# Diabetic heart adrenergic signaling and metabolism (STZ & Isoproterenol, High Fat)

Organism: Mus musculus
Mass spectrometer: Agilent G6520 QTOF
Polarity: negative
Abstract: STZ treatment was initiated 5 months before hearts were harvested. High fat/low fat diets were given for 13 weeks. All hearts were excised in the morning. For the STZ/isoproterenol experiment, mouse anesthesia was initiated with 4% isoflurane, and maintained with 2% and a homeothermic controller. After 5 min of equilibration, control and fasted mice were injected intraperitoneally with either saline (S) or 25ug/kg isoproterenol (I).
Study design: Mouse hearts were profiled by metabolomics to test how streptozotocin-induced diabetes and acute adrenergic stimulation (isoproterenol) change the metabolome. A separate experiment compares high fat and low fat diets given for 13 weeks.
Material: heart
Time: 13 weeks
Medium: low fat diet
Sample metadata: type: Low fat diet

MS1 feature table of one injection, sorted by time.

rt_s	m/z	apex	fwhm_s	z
1216	601.936	1.1e3	6	-
1216	529.988	1.1e3	6	-
1216	564.973	1.0e3	8	-
1216	837.018	8.4e2	5	-
1217	459.042	2.6e3	7	-
1217	312.886	2.5e3	4	-
1217	585.962	1.3e3	6	-
1217	481.023	9.5e2	5	-
1217	683.936	8.6e2	5	-
1217	309.093	8.5e2	17	-
1218	459.993	3.3e3	6	1
1218	565.952	1.3e3	6	-
1218	583.954	9.2e2	8	-
1219	280.907	1.0e3	5	-
1220	531.264	8.4e2	8	-
1222	1033.921	3.6e3	10	1
1222	121.027	3.0e3	8	-
1222	165.016	2.1e3	9	-
1222	360.872	1.0e3	8	-
1223	262.894	8.3e2	34	-
1224	414.838	1.2e3	22	-
1224	318.869	1.1e3	15	-
1224	134.917	1.1e3	12	-
1224	476.811	9.4e2	13	-
1224	428.842	8.7e2	27	-
1225	436.812	2.3e3	30	-
1225	450.827	1.6e3	47	-
1225	220.896	1.2e3	18	-
1225	412.866	1.0e3	6	-
1225	175.944	9.3e2	39	-
1225	256.899	8.7e2	9	-
1226	531.270	8.0e2	11	-
1227	118.949	2.5e3	50	-
1227	276.889	1.3e3	16	-
1227	178.882	1.1e3	18	-
1227	514.770	1.0e3	15	-
1227	496.786	8.4e2	35	-
1228	336.882	3.4e3	48	1
1228	394.840	2.6e3	29	-
1228	214.885	1.6e3	20	-
1228	375.839	1.1e3	5	-
1228	138.928	8.0e2	15	-
1229	434.828	2.2e3	9	-
1229	330.880	2.2e3	18	-
1229	358.875	1.2e3	10	-
1229	360.868	1.1e3	30	-
1230	356.844	3.3e3	37	-
1230	96.968	3.1e3	43	-
1230	1017.952	2.6e3	30	-
1230	158.926	1.5e3	23	-
1230	178.962	9.8e2	10	-
1231	454.817	1.4e3	31	-
1231	452.804	1.3e3	13	-
1231	238.897	1.1e3	41	-
1231	292.877	8.5e2	13	-
1232	200.942	1.2e3	49	-
1233	232.904	3.9e3	12	-
1233	156.933	2.5e3	51	-
1233	316.871	1.6e3	35	-
1233	260.908	1.0e3	10	-
1233	256.231	8.9e2	32	-
1233	496.778	8.4e2	8	-
1234	298.865	1.1e3	31	-
1234	237.898	1.1e3	34	-
1234	340.870	1.1e3	30	-
1235	280.904	9.7e2	28	-
1236	376.834	1.6e3	22	-
1236	318.871	1.0e3	4	-
1236	456.832	8.2e2	13	-
1237	396.846	1.1e3	18	-
1238	297.865	1.2e3	34	-
1238	572.752	7.8e2	24	-
1239	358.868	9.6e2	5	-
1239	494.775	9.6e2	22	-
1239	505.250	9.3e2	49	-
1239	512.780	7.9e2	33	-
1240	315.875	1.2e3	32	-
1240	178.965	9.4e2	14	-
1241	241.139	1.8e3	11	-
1242	352.852	1.9e3	43	-
1242	452.812	9.3e2	32	-
1244	347.042	1.2e3	7	-
1244	292.884	9.7e2	16	-
1245	999.905	7.9e2	35	-
1245	258.912	1.6e3	20	-
1246	134.892	8.9e2	29	-
1247	235.909	2.2e3	35	-
1247	376.837	1.2e3	17	-
1248	253.919	8.4e2	29	-
1248	358.872	7.9e2	17	-
1249	338.880	2.0e3	57	-
1249	152.925	1.2e3	31	-
1250	276.886	1.8e3	16	-
1250	178.961	9.6e2	12	-
1251	292.882	1.4e3	5	-
1252	330.891	2.5e3	19	1
1252	295.875	1.1e3	20	-
1253	392.853	1.5e3	42	-
1254	476.822	1.3e3	17	-
1254	373.850	9.1e2	29	-
1255	263.000	3.6e3	41	1
1256	194.903	2.9e3	9	1
1256	390.861	2.9e3	28	1
1256	194.934	2.2e3	7	-
1256	432.816	2.1e3	32	-
1257	398.847	1.3e3	48	-
1258	354.843	1.8e3	38	-
1258	295.874	1.5e3	19	-
1258	274.876	1.4e3	21	-
1258	260.906	1.3e3	44	-
1258	178.881	9.7e2	8	-
1259	392.859	8.3e2	9	-
1259	408.868	7.8e2	4	-
1260	433.817	8.5e2	27	-
1261	461.269	1.0e3	13	-
1262	274.880	1.1e3	11	3
1262	256.890	1.0e3	7	-
1262	178.959	8.3e2	8	-
1262	350.855	7.9e2	12	-
1265	280.231	1.1e3	46	-
1265	310.891	1.1e3	13	-
1267	256.230	8.7e2	19	-
1268	124.004	1.0e3	23	-
1269	178.966	7.8e2	9	-
1270	487.273	1.5e3	45	-
1270	338.887	9.8e2	25	-
1271	396.856	1.7e3	55	-
1271	314.891	8.1e2	7	-
1272	332.855	1.2e3	17	-
1274	196.905	1.5e3	10	-
1277	366.884	1.0e3	22	-
1278	461.264	1.3e3	46	-
1278	112.935	1.1e3	14	-
1281	310.896	2.3e3	29	-
1281	433.287	2.0e3	89	-
1281	293.885	9.8e2	25	-
1282	214.910	2.1e3	15	-
1282	210.927	2.1e3	30	-
1282	337.889	9.6e2	54	-
1282	489.268	8.0e2	23	-
1282	268.895	7.8e2	24	-
1283	364.882	2.1e3	22	-
1283	207.065	1.9e3	117	-
1283	138.937	9.4e2	44	-
1285	476.084	1.9e3	10	-
1285	256.230	9.2e2	26	-
1285	330.855	8.2e2	15	-
1287	116.951	1.2e3	28	-
1287	332.852	9.8e2	24	-
1288	407.272	1.9e3	122	1
1288	312.898	1.6e3	13	-
1288	370.863	9.3e2	17	-
1292	509.083	1.5e3	9	-
1292	247.047	1.2e3	8	-
1292	358.116	1.1e3	5	-
1292	155.943	1.0e3	38	-
1292	337.894	9.4e2	12	-
1294	399.997	1.7e3	9	-
1294	420.000	1.4e3	8	-
1294	428.828	1.1e3	6	-
1294	177.891	1.1e3	9	-
1295	440.019	1.8e3	9	-
1295	270.884	1.3e3	11	-
1295	282.246	1.2e3	22	-
1295	725.089	8.6e2	4	-
1295	421.995	8.5e2	9	-
1295	461.970	8.2e2	6	-
1296	748.039	1.2e3	8	-
1297	732.066	2.9e3	8	-
1298	229.011	2.3e3	24	-
1298	1058.120	9.7e2	9	1
1299	466.983	2.4e3	31	-
1299	274.878	1.3e3	5	-
1299	448.961	1.2e3	6	-
1299	408.996	1.2e3	23	-
1299	422.957	8.8e2	30	-
1301	640.926	1.8e3	18	1
1301	563.951	1.7e3	19	-
1301	703.060	1.5e3	25	-
1301	658.937	1.3e3	19	-
1301	282.244	8.9e2	24	-
1301	1082.070	8.5e2	21	-
1302	1066.095	1.8e3	23	-
1302	564.950	1.5e3	16	-
1302	446.004	9.7e2	24	-
1302	256.233	8.4e2	7	-
1302	570.937	8.3e2	15	-
1302	598.976	7.8e2	12	-
1303	504.981	3.7e3	19	1
1303	150.976	1.7e3	28	-
1303	192.986	1.5e3	28	-
1303	588.945	1.4e3	18	-
1303	452.007	7.8e2	29	-
1304	510.970	2.2e3	28	1
1304	747.308	1.4e3	13	-
1304	247.051	1.4e3	24	-
1304	1067.078	1.0e3	17	1
1304	1103.050	9.4e2	22	-
1304	544.941	8.5e2	15	-
1305	755.024	3.8e3	23	-
